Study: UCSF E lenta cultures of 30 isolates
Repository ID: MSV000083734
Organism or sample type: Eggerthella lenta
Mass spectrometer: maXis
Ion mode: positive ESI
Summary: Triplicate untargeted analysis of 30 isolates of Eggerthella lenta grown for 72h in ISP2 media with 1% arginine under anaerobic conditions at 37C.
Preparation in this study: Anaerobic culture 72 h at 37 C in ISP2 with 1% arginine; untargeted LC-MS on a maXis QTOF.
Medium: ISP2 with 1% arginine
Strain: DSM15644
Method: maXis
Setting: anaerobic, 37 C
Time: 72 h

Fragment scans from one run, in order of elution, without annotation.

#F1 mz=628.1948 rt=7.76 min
MZ = [123.0408, 124.0799, 191.0015, 207.0326, 223.0591, 224.0675, 225.0428, 248.9852, 267.0033, 281.0524, 297.0758, 299.0602, 341.0164, 355.0673, 356.0678, 357.0616, 371.1057, 372.1019, 373.1000, 429.0875, 430.0943, 625.3072];
relInt = [393, 222, 327, 912, 492, 261, 408, 216, 276, 318, 177, 555, 177, 999, 396, 183, 534, 618, 489, 432, 210, 303];

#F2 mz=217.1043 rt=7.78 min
MZ = [117.9657, 133.9308, 137.0980, 145.9696, 152.1078, 157.0894, 159.1111, 173.0794, 174.9549, 176.9432, 183.1067, 187.0423, 217.1054];
relInt = [80, 93, 100, 48, 63, 78, 80, 53, 53, 43, 65, 85, 999];

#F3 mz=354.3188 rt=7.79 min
MZ = [75.0251, 77.0035, 97.0998, 99.0442, 117.0593, 117.0748, 123.0413, 123.1182, 125.0197, 137.0574, 147.0802, 163.0735, 209.0780, 223.0942, 296.2886, 312.3488, 313.2958, 314.2927, 315.2930, 331.3041, 332.3122, 354.3182];
relInt = [477, 401, 462, 189, 201, 269, 314, 193, 208, 276, 363, 204, 220, 337, 201, 193, 999, 208, 310, 923, 465, 288];

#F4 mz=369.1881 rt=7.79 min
MZ = [97.0655, 107.0434, 123.0434, 131.0721, 137.0614, 163.1460, 165.0620, 179.1019, 180.0771, 195.0667, 200.8561, 237.1133, 249.1245, 253.1031, 263.2021, 271.0988, 284.0352, 313.1593, 327.1781, 355.0750, 367.1742, 369.1847];
relInt = [260, 199, 265, 180, 535, 227, 189, 185, 232, 194, 208, 492, 185, 298, 189, 223, 204, 189, 208, 483, 445, 999];

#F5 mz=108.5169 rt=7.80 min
MZ = [77.9991, 87.0029, 87.0298, 92.0134, 93.9922, 94.0560, 94.0934, 98.0107, 106.0140];
relInt = [322, 999, 315, 233, 219, 123, 212, 917, 233];

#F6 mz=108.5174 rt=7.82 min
MZ = [77.9969, 78.0341, 78.0594, 78.9971, 81.0342, 82.9981, 87.0052, 88.0020, 96.0101, 97.0059, 98.0101];
relInt = [538, 46, 80, 157, 106, 123, 999, 117, 200, 177, 94];

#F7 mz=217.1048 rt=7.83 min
MZ = [97.0980, 126.0586, 133.0092, 133.9282, 135.9239, 148.9798, 161.1309, 182.1290, 194.0002, 198.1388, 199.0481, 217.1048];
relInt = [75, 110, 122, 214, 72, 85, 75, 100, 65, 55, 45, 999];

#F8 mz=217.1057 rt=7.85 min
MZ = [81.0329, 93.0646, 115.9638, 133.9263, 150.0595, 153.0229, 153.9358, 159.1046, 172.9540, 175.9739, 176.9464, 177.1103, 181.0148, 182.1048, 189.0890, 189.9660, 217.1061];
relInt = [62, 80, 124, 80, 88, 85, 106, 103, 44, 59, 72, 72, 88, 95, 88, 46, 999];

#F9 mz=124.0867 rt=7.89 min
MZ = [81.9376, 82.0635, 83.9380, 84.0446, 84.9459, 98.9603, 108.0571, 108.8950, 109.9436, 112.9512, 113.9652, 115.9655, 116.9702, 118.9723, 124.0855];
relInt = [30, 74, 59, 38, 52, 66, 65, 47, 63, 57, 36, 113, 160, 30, 999];

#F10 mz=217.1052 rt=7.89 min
MZ = [75.0239, 85.9439, 92.8983, 116.9703, 133.9284, 133.9473, 134.9744, 135.9268, 140.1055, 142.9423, 151.9411, 158.0758, 176.9456, 189.9774, 217.1041];
relInt = [56, 150, 105, 94, 115, 150, 98, 259, 161, 126, 136, 91, 112, 52, 999];

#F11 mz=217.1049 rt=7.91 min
MZ = [97.0662, 111.0766, 125.9730, 133.9300, 134.9324, 151.1218, 174.1090, 186.9817, 217.1046];
relInt = [54, 47, 61, 138, 79, 68, 63, 61, 999];

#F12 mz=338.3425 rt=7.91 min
MZ = [81.0402, 81.0693, 97.1013, 107.0831, 111.0817, 114.0893, 123.0381, 125.1297, 137.1320, 155.1086, 165.1655, 175.1515, 184.1727, 193.0879, 193.2018, 221.1172, 233.1536, 277.1479, 303.3076, 321.3112, 322.3181, 338.3389];
relInt = [185, 373, 281, 281, 189, 289, 385, 177, 165, 193, 160, 177, 265, 337, 165, 165, 233, 201, 289, 285, 441, 999];

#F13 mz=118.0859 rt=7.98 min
MZ = [76.9314, 118.0848];
relInt = [104, 999];

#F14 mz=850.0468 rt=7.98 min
MZ = [123.0403, 137.0593, 142.9997, 181.0855, 183.0600, 203.9945, 227.9289, 228.9088, 243.9498, 245.9378, 328.9634, 381.1892, 445.1958, 459.2158, 483.2372, 518.2786, 541.3026, 563.9574, 675.9912, 808.0031, 809.0258, 850.0514];
relInt = [46, 64, 63, 88, 59, 48, 152, 97, 63, 76, 52, 53, 48, 51, 47, 48, 65, 61, 126, 999, 216, 118];

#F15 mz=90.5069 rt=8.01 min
MZ = [77.9869, 78.9974, 79.9976, 83.9941, 87.0027, 88.0040, 89.0021];
relInt = [78, 186, 136, 89, 210, 999, 194];

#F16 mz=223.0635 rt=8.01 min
MZ = [83.0867, 98.9611, 125.0208, 130.9449, 134.0198, 141.9361, 151.9650, 159.9451, 162.9676, 166.9857, 169.9522, 176.9878, 182.9604, 191.0013, 192.9905, 195.9960, 200.9760, 207.0305, 207.1739, 208.0294, 209.0232, 223.0634];
relInt = [123, 157, 142, 138, 112, 127, 112, 119, 145, 138, 134, 145, 227, 451, 153, 119, 183, 999, 138, 127, 287, 168];

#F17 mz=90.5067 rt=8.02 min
MZ = [78.9987, 79.9938, 83.9962, 85.9541, 87.0038, 88.0027, 88.0980, 88.9804, 89.0023];
relInt = [443, 72, 47, 51, 127, 999, 34, 44, 107];

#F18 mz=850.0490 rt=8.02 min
MZ = [115.0778, 137.0546, 167.9393, 175.9875, 197.0783, 210.9214, 211.0921, 212.9208, 228.9158, 279.1595, 295.1123, 319.9388, 383.1719, 384.9671, 425.2086, 543.9692, 563.9860, 655.9769, 675.9969, 807.9995, 809.0046, 850.0492];
relInt = [55, 49, 91, 116, 79, 48, 49, 52, 66, 61, 58, 68, 88, 49, 55, 105, 89, 71, 59, 999, 142, 180];

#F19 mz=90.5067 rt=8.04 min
MZ = [78.9990, 79.9978, 86.0058, 87.0066, 88.0038, 89.0012];
relInt = [542, 65, 56, 83, 999, 148];

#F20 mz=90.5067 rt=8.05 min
MZ = [78.9987, 87.0020, 88.0041, 89.0013];
relInt = [425, 71, 999, 219];

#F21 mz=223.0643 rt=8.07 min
MZ = [77.9398, 84.9372, 123.0855, 135.0275, 141.9343, 141.9975, 154.9844, 159.9439, 162.9723, 173.0079, 179.9683, 182.9618, 189.0232, 191.0008, 200.9702, 205.1284, 207.0058, 207.0296, 208.0390, 209.0149, 217.0302, 223.0604];
relInt = [137, 254, 165, 141, 302, 177, 201, 322, 125, 121, 173, 338, 121, 999, 467, 177, 173, 326, 230, 508, 121, 419];

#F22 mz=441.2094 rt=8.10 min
MZ = [95.0840, 101.0668, 121.0647, 123.0406, 125.0142, 137.0547, 151.1454, 163.0726, 166.0626, 179.0662, 179.1038, 193.0798, 209.1190, 235.1383, 237.1153, 251.0870, 255.1205, 309.1774, 311.1517, 439.1906, 439.2333, 441.2149];
relInt = [380, 206, 274, 366, 206, 291, 235, 267, 284, 256, 281, 263, 242, 277, 494, 299, 288, 252, 238, 270, 999, 658];

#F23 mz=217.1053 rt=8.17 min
MZ = [94.9009, 114.9690, 121.0981, 135.9265, 137.0939, 139.9850, 151.9425, 155.0941, 156.1137, 201.0031, 217.1047];
relInt = [46, 70, 44, 305, 65, 72, 65, 109, 83, 87, 999];

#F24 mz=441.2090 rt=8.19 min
MZ = [111.0807, 112.0872, 113.0608, 121.0636, 123.0418, 164.0215, 165.0525, 179.1066, 192.0446, 193.0835, 197.0813, 225.0677, 235.1353, 239.0905, 267.1303, 281.1435, 313.1349, 359.0897, 381.2141, 393.1736, 407.2839, 439.2278];
relInt = [133, 125, 263, 130, 999, 138, 149, 155, 130, 220, 141, 144, 231, 201, 130, 138, 133, 122, 133, 141, 141, 608];

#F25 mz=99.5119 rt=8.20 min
MZ = [78.9988, 84.0480, 88.0043, 89.0000, 97.0084, 98.0051];
relInt = [417, 125, 999, 500, 644, 246];

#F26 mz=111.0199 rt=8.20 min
MZ = [77.9955, 78.9986, 79.9947, 83.9966, 84.9437, 84.9943, 88.0040, 89.0013, 91.0093, 92.0060, 92.0648, 94.0009, 94.9980, 97.0088, 98.0023, 98.9968, 100.0132, 106.0153, 109.0180];
relInt = [26, 502, 127, 309, 23, 21, 999, 193, 23, 23, 20, 28, 29, 434, 274, 112, 122, 148, 80];

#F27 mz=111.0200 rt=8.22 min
MZ = [78.9985, 79.9961, 82.9965, 83.9965, 84.9938, 86.9408, 87.0052, 88.0039, 89.0027, 91.0082, 91.9918, 93.0026, 97.0089, 98.0013, 98.9959, 100.0134, 101.0089, 106.0147, 109.0195];
relInt = [713, 103, 67, 160, 22, 24, 49, 999, 136, 55, 30, 27, 410, 337, 27, 135, 30, 79, 174];

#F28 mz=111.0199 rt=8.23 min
MZ = [78.9284, 78.9983, 79.9976, 80.9966, 83.9967, 84.9973, 87.0059, 88.0038, 89.0015, 91.9890, 92.0074, 94.0013, 97.0091, 97.9522, 98.0025, 98.9609, 98.9985, 100.0125, 100.9950, 104.0168, 106.0139, 109.0179];
relInt = [50, 498, 58, 27, 248, 59, 56, 999, 314, 31, 36, 34, 626, 28, 202, 31, 61, 208, 45, 29, 123, 83];

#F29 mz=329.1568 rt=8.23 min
MZ = [80.0253, 93.0650, 97.0629, 113.0616, 123.0422, 128.0629, 135.0855, 137.0587, 151.1140, 153.0005, 181.0805, 183.0664, 197.0794, 198.0290, 207.1238, 229.0383, 255.1193, 257.0305, 263.2718, 327.1387, 327.1668, 329.1576];
relInt = [180, 209, 213, 180, 489, 184, 213, 368, 289, 184, 372, 188, 447, 188, 259, 205, 309, 188, 238, 414, 247, 999];

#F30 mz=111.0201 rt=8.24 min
MZ = [78.9985, 79.9957, 83.9980, 84.9433, 88.0040, 89.0025, 89.9990, 93.0015, 93.9970, 97.0086, 97.9498, 97.9816, 98.0030, 98.9590, 99.0134, 100.0120, 100.9913, 101.0105, 103.9461, 106.0148, 107.0121];
relInt = [316, 222, 94, 40, 999, 101, 41, 48, 32, 575, 22, 22, 170, 24, 38, 206, 23, 57, 30, 90, 58];

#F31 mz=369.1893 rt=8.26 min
MZ = [123.0422, 123.0766, 125.0225, 130.0993, 137.0599, 139.0406, 156.1132, 181.0798, 183.0604, 197.0748, 221.1168, 239.1236, 267.0012, 279.1202, 283.0950, 285.0045, 293.1371, 295.1480, 307.1447, 331.8239, 367.1727, 367.2129];
relInt = [999, 245, 177, 202, 289, 177, 207, 237, 250, 211, 263, 276, 172, 276, 220, 190, 271, 190, 207, 177, 469, 215];

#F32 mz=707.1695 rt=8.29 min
MZ = [123.0413, 191.0013, 207.0303, 223.0709, 225.0458, 269.0038, 281.0447, 287.0107, 297.0815, 300.0599, 355.0646, 356.0765, 357.0675, 371.1013, 372.0986, 373.1032, 385.1956, 429.0894, 446.1158, 447.1219, 705.4741, 707.1669];
relInt = [87, 54, 102, 51, 108, 47, 56, 43, 45, 47, 44, 61, 67, 63, 51, 56, 45, 59, 42, 67, 54, 999];

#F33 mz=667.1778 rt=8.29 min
MZ = [91.0546, 123.0797, 137.0588, 147.0636, 149.0464, 221.0825, 222.0891, 225.0423, 239.0939, 267.0042, 281.0530, 293.1357, 299.0642, 341.0190, 355.0672, 359.0250, 360.0262, 361.0293, 429.0863, 430.0924, 431.0864, 665.3369];
relInt = [193, 308, 247, 285, 509, 344, 230, 314, 314, 308, 201, 186, 371, 316, 668, 754, 199, 274, 999, 959, 346, 264];

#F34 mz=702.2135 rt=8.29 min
MZ = [149.0443, 191.0004, 207.0317, 223.0634, 225.0453, 265.0211, 267.0012, 281.0515, 285.0118, 286.0086, 297.0844, 299.0614, 300.0618, 324.9893, 355.0681, 356.0665, 359.0246, 371.1007, 372.1053, 373.1079, 429.0787, 445.1244];
relInt = [235, 335, 520, 845, 566, 433, 616, 510, 367, 265, 391, 836, 269, 233, 584, 485, 273, 999, 604, 231, 411, 550];

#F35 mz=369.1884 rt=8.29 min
MZ = [111.0767, 121.0622, 121.1002, 123.0412, 137.0547, 139.0701, 177.0878, 179.1035, 181.0869, 183.0670, 197.0817, 237.1064, 255.1236, 266.9950, 286.0066, 303.0125, 355.0706, 357.0640, 367.1432, 367.1726, 367.2109, 369.1912];
relInt = [267, 295, 304, 737, 626, 364, 258, 350, 304, 327, 585, 520, 249, 539, 226, 226, 608, 313, 405, 782, 612, 999];

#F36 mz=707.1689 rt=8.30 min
MZ = [191.0019, 207.0299, 209.0312, 223.0625, 224.0630, 225.0625, 266.9968, 268.9969, 297.0822, 299.0646, 301.0644, 355.0697, 356.0639, 357.0650, 371.0995, 372.1048, 373.0979, 374.0984, 431.0819, 447.1210, 705.3829, 707.1671];
relInt = [29, 25, 21, 50, 19, 20, 19, 22, 24, 25, 26, 41, 20, 26, 53, 32, 55, 27, 34, 27, 26, 999];

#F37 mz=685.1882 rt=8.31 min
MZ = [123.0443, 147.0649, 191.0004, 207.0331, 223.0600, 224.0680, 225.0432, 225.0674, 266.9980, 281.0502, 285.0071, 299.0611, 341.0203, 355.0690, 356.0675, 359.0310, 360.0249, 371.1015, 372.0976, 429.0956, 430.0849, 445.1198];
relInt = [280, 551, 367, 631, 544, 172, 316, 321, 575, 361, 434, 412, 276, 780, 300, 433, 294, 999, 174, 664, 302, 641];

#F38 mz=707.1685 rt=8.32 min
MZ = [123.0395, 207.0309, 223.0650, 225.0388, 225.0613, 281.0539, 297.0831, 298.0812, 301.0613, 342.0214, 356.0678, 357.0664, 361.0282, 371.1017, 372.1024, 373.0998, 385.1845, 431.0906, 432.0955, 705.4014, 705.5525, 707.1699];
relInt = [53, 28, 33, 27, 22, 23, 25, 23, 31, 23, 30, 34, 25, 37, 59, 84, 26, 36, 24, 28, 27, 999];

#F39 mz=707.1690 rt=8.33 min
MZ = [123.0430, 123.0796, 135.0755, 151.1491, 155.1814, 181.0819, 197.0798, 223.0650, 227.0226, 249.1436, 255.1226, 281.0463, 285.0084, 329.1563, 374.1016, 385.1743, 431.0893, 703.3497, 705.3624, 705.4063, 705.5464, 707.1719];
relInt = [207, 183, 142, 133, 106, 190, 156, 119, 117, 133, 121, 115, 171, 140, 125, 104, 179, 102, 248, 194, 186, 999];

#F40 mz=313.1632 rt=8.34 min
MZ = [85.0650, 95.0841, 97.0622, 107.0839, 112.0856, 123.0408, 123.0851, 138.0712, 149.1272, 151.1476, 181.0855, 182.0775, 190.9960, 223.0329, 225.0446, 239.0943, 248.9895, 283.0262, 297.0688, 311.1118, 311.1500, 313.1619];
relInt = [187, 152, 233, 420, 155, 288, 218, 225, 152, 214, 412, 152, 245, 155, 307, 171, 237, 194, 194, 148, 999, 746];

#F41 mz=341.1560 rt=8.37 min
MZ = [109.0631, 123.0423, 128.1443, 137.0571, 138.0595, 155.0667, 163.0790, 175.0172, 183.0659, 193.0005, 227.2394, 246.8459, 255.1249, 267.1190, 304.2981, 322.2847, 325.1757, 339.0918, 339.1383, 339.2107, 339.3464, 341.1589];
relInt = [168, 326, 158, 410, 179, 147, 200, 172, 393, 154, 165, 168, 182, 252, 189, 154, 175, 189, 379, 165, 151, 999];

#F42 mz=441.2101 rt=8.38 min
MZ = [97.0652, 123.0372, 125.1022, 135.1151, 137.0564, 151.0317, 151.0754, 179.0710, 181.0860, 184.0084, 195.0956, 209.0777, 221.0817, 237.1117, 237.1358, 253.1173, 267.1610, 281.0821, 309.1634, 311.1500, 439.2262, 441.2095];
relInt = [229, 278, 184, 184, 999, 229, 264, 331, 663, 309, 322, 390, 452, 233, 251, 188, 296, 202, 354, 408, 336, 591];

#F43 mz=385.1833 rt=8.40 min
MZ = [109.0258, 111.0788, 123.0418, 123.0797, 137.0551, 165.0518, 169.0909, 179.0663, 181.0456, 181.0841, 183.0631, 197.0804, 207.0340, 209.0149, 225.0408, 251.1275, 255.1187, 281.0540, 299.0597, 305.1786, 383.1974, 385.1854];
relInt = [141, 135, 734, 204, 461, 200, 159, 247, 179, 190, 135, 330, 145, 149, 137, 194, 447, 151, 153, 128, 251, 999];

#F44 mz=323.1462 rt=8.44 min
MZ = [79.0530, 109.0988, 117.0563, 123.0392, 123.0782, 133.1011, 163.1144, 165.0918, 193.0822, 197.0745, 201.1646, 208.1397, 221.1167, 223.0972, 243.8833, 261.8913, 307.1579, 321.0938, 321.1525, 321.2058, 321.2459, 323.1457];
relInt = [179, 192, 275, 321, 202, 325, 170, 215, 362, 197, 179, 170, 275, 192, 353, 197, 179, 165, 385, 463, 220, 999];

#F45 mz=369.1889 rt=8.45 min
MZ = [82.0016, 99.0415, 123.0360, 137.0576, 137.0953, 177.0845, 179.0685, 179.1055, 181.0885, 183.0680, 205.1278, 206.9771, 209.0787, 237.1089, 249.1083, 267.0074, 295.1197, 295.1505, 367.1717, 367.2048, 367.3864, 369.1840];
relInt = [327, 284, 338, 669, 202, 276, 264, 198, 501, 245, 202, 190, 225, 272, 233, 346, 229, 365, 999, 478, 245, 843];

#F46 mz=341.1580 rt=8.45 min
MZ = [95.0475, 109.0952, 123.0454, 123.1110, 137.0572, 139.0799, 153.0889, 166.0570, 183.0600, 185.1754, 193.0825, 195.0925, 209.0768, 223.0984, 263.0255, 269.2208, 318.1408, 325.1631, 339.1440, 339.1988, 339.3536, 341.1542];
relInt = [189, 232, 379, 185, 227, 218, 204, 336, 388, 218, 218, 232, 753, 350, 185, 194, 213, 185, 341, 544, 568, 999];

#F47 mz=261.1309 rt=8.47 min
MZ = [82.0702, 97.0622, 109.0355, 109.1023, 123.0798, 164.0070, 164.0889, 184.0986, 202.9973, 209.0130, 218.8656, 221.0858, 230.8720, 235.1628, 241.8909, 243.1165, 254.0304, 261.1316];
relInt = [114, 55, 38, 169, 72, 107, 114, 145, 110, 79, 86, 110, 90, 79, 100, 59, 145, 999];

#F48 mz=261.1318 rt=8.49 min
MZ = [89.0666, 91.0587, 99.0447, 104.9916, 117.9856, 120.0901, 123.1151, 130.9994, 143.0820, 149.0969, 154.9631, 168.0683, 181.1207, 191.0612, 192.1757, 203.0244, 203.0998, 223.0656, 224.0200, 245.8875, 246.1548, 261.1322];
relInt = [60, 94, 100, 85, 65, 97, 114, 68, 108, 102, 134, 111, 114, 71, 60, 71, 68, 80, 68, 91, 74, 999];

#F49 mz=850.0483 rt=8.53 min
MZ = [123.0385, 195.0987, 205.0847, 211.0936, 212.9151, 226.9138, 227.9207, 228.9172, 267.1194, 299.9315, 319.9320, 441.2167, 471.9663, 523.9536, 543.9571, 563.9648, 675.9804, 808.0024, 809.0075, 847.4033, 848.4158, 850.0494];
relInt = [112, 81, 70, 86, 106, 68, 68, 78, 123, 105, 59, 79, 66, 78, 162, 85, 145, 999, 218, 95, 59, 172];

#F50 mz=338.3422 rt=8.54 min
MZ = [81.0720, 88.0765, 95.0839, 96.0906, 96.9363, 97.1013, 99.0820, 102.0913, 105.0685, 111.0779, 121.1023, 123.1153, 135.1150, 137.1304, 182.0053, 192.0994, 209.0773, 225.0257, 277.1824, 279.1153, 279.3061, 289.1406];
relInt = [554, 999, 543, 445, 543, 391, 771, 445, 402, 489, 749, 391, 663, 641, 445, 467, 597, 456, 630, 478, 413, 424];

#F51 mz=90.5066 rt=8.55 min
MZ = [78.9998, 79.9965, 83.9981, 84.9912, 88.0039, 89.0040];
relInt = [207, 23, 180, 105, 999, 67];

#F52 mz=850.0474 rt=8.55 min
MZ = [137.0583, 139.0754, 154.9986, 160.9554, 195.0919, 197.0777, 215.9692, 230.9247, 245.9403, 271.1176, 281.1001, 299.9280, 387.2065, 475.2182, 543.9672, 563.9662, 675.9810, 808.0010, 809.0032, 810.0004, 847.6616, 850.0402];
relInt = [73, 61, 47, 57, 44, 88, 46, 40, 63, 70, 44, 41, 48, 61, 71, 45, 127, 999, 160, 55, 51, 96];

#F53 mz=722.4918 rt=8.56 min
MZ = [113.0591, 123.0431, 137.0562, 147.1202, 179.0704, 191.1086, 197.0780, 209.0777, 327.0782, 383.1418, 384.1418, 439.2091, 495.2643, 496.2713, 551.3268, 607.3901, 608.3967, 663.4573, 664.4624, 665.4568, 685.4362, 686.4421];
relInt = [101, 144, 87, 75, 77, 88, 133, 131, 251, 162, 97, 268, 643, 237, 148, 176, 153, 459, 164, 75, 999, 314];

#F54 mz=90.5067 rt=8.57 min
MZ = [78.0037, 78.9980, 79.9957, 83.9969, 85.0004, 88.0034, 89.0023];
relInt = [92, 397, 96, 88, 81, 999, 318];

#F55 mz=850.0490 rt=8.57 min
MZ = [115.0730, 123.0421, 137.0592, 154.9980, 165.9415, 209.0817, 211.0954, 219.1383, 223.0928, 227.9281, 245.9370, 255.1252, 299.9206, 385.2225, 431.9494, 445.3234, 563.9697, 675.9836, 808.0001, 808.9990, 810.0106, 850.0472];
relInt = [42, 71, 113, 51, 57, 45, 49, 43, 51, 82, 47, 43, 43, 48, 45, 42, 57, 70, 999, 185, 61, 114];

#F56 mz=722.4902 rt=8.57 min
MZ = [113.0572, 123.0433, 151.0760, 181.0826, 251.0427, 255.1207, 327.0757, 328.0869, 383.1419, 385.1911, 439.1978, 440.2060, 495.2673, 496.2660, 607.3864, 608.4024, 663.4530, 664.4603, 685.4342, 686.4341, 686.4918, 719.3676];
relInt = [53, 87, 69, 72, 93, 94, 333, 48, 148, 55, 227, 54, 409, 241, 212, 127, 504, 272, 999, 262, 58, 58];

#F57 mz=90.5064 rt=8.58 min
MZ = [75.9223, 78.9986, 79.9903, 83.9981, 88.0035, 89.0001];
relInt = [54, 560, 39, 70, 999, 174];

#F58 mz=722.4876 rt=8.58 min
MZ = [109.1029, 137.0576, 181.0803, 193.0846, 194.0829, 251.0479, 268.1230, 327.0769, 383.1445, 439.2046, 440.2035, 495.2706, 496.2702, 607.3910, 608.3980, 663.4547, 664.4544, 685.4357, 686.4378, 687.4265, 719.4837, 720.4824];
relInt = [43, 50, 44, 46, 42, 78, 45, 92, 179, 151, 69, 222, 94, 161, 42, 493, 219, 999, 162, 70, 59, 54];

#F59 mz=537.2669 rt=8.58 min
MZ = [95.0822, 113.0582, 113.0960, 116.0890, 123.0413, 143.0844, 169.0347, 193.0872, 194.0876, 195.0985, 225.0408, 266.1094, 281.2935, 282.2778, 283.2827, 284.2848, 291.1561, 299.3036, 300.3120, 534.2684, 534.4667, 535.2751];
relInt = [169, 186, 156, 158, 202, 169, 139, 175, 153, 142, 199, 175, 227, 999, 221, 158, 175, 418, 161, 158, 147, 729];

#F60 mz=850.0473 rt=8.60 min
MZ = [123.0408, 123.1138, 135.1147, 181.0821, 197.0787, 226.9154, 227.9293, 228.9093, 246.9192, 247.9327, 255.1240, 359.9486, 371.1804, 403.1925, 425.2153, 451.9594, 675.9885, 695.9802, 808.0020, 809.0011, 847.3630, 850.0504];
relInt = [111, 42, 35, 40, 81, 36, 69, 56, 55, 48, 60, 47, 36, 60, 55, 47, 121, 68, 999, 112, 46, 136];
